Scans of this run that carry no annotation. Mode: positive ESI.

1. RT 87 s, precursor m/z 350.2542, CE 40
mz:72.9879; intensity:14,
mz:79.9912; intensity:15,
mz:105.0738; intensity:61,
mz:133.1044; intensity:61,
mz:135.0844; intensity:16,
mz:143.0889; intensity:20,
mz:151.0971; intensity:14,
mz:171.1200; intensity:100,
mz:218.1579; intensity:20,
mz:289.7313; intensity:12,
mz:301.7976; intensity:29,
mz:333.2747; intensity:14,
mz:350.2548; intensity:40

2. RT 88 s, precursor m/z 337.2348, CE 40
mz:86.0244; intensity:7,
mz:187.1183; intensity:7,
mz:203.2589; intensity:8,
mz:208.9590; intensity:7,
mz:301.7971; intensity:17,
mz:337.2346; intensity:100

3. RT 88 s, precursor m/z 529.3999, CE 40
mz:60.0818; intensity:5,
mz:86.0972; intensity:27,
mz:125.0004; intensity:20,
mz:184.0737; intensity:100

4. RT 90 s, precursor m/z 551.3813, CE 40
mz:63.0733; intensity:19,
mz:71.0739; intensity:24,
mz:86.0974; intensity:61,
mz:146.9823; intensity:71,
mz:301.7950; intensity:48,
mz:334.1547; intensity:23,
mz:492.3085; intensity:100,
mz:551.3785; intensity:58

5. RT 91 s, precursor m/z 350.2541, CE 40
mz:56.0504; intensity:17,
mz:77.0426; intensity:19,
mz:105.0738; intensity:100,
mz:107.0535; intensity:18,
mz:109.0316; intensity:15,
mz:115.0945; intensity:18,
mz:133.1046; intensity:67,
mz:143.0890; intensity:22,
mz:171.1200; intensity:91,
mz:218.1577; intensity:23,
mz:227.2011; intensity:48,
mz:301.7740; intensity:18,
mz:301.8105; intensity:15,
mz:350.2532; intensity:40

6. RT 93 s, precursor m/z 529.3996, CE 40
mz:60.0816; intensity:5,
mz:86.0973; intensity:27,
mz:125.0002; intensity:19,
mz:184.0736; intensity:100

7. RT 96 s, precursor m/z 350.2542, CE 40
mz:52.9808; intensity:12,
mz:87.0627; intensity:16,
mz:105.0738; intensity:100,
mz:109.0327; intensity:23,
mz:113.0602; intensity:16,
mz:133.1043; intensity:88,
mz:135.0843; intensity:21,
mz:143.0893; intensity:20,
mz:151.0969; intensity:20,
mz:156.1207; intensity:22,
mz:171.1206; intensity:89,
mz:244.9548; intensity:15,
mz:280.8964; intensity:16,
mz:301.7708; intensity:17,
mz:301.8053; intensity:19,
mz:350.2549; intensity:38

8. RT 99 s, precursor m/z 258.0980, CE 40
mz:58.0661; intensity:8,
mz:93.0584; intensity:15,
mz:106.0658; intensity:52,
mz:186.0589; intensity:7,
mz:258.0965; intensity:100

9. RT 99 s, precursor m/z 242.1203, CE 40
mz:106.0657; intensity:66,
mz:196.0797; intensity:9,
mz:214.0897; intensity:7,
mz:242.1208; intensity:100

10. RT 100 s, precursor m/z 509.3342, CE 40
mz:85.1158; intensity:9,
mz:120.9668; intensity:12,
mz:195.0032; intensity:11,
mz:213.9083; intensity:8,
mz:215.2274; intensity:10,
mz:301.8030; intensity:9,
mz:346.3340; intensity:21,
mz:448.2810; intensity:19,
mz:466.2928; intensity:100,
mz:509.3353; intensity:43

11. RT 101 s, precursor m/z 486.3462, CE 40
mz:52.0681; intensity:15,
mz:57.9479; intensity:19,
mz:66.0422; intensity:16,
mz:141.9812; intensity:17,
mz:270.0345; intensity:19,
mz:301.7778; intensity:22,
mz:314.3343; intensity:22,
mz:345.3270; intensity:100,
mz:386.0550; intensity:17

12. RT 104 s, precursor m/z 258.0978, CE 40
mz:93.0581; intensity:10,
mz:106.0659; intensity:40,
mz:240.0865; intensity:6,
mz:258.0966; intensity:100

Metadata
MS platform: Thermo Q Exactive HF hybrid Orbitrap
Run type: blank
Dataset: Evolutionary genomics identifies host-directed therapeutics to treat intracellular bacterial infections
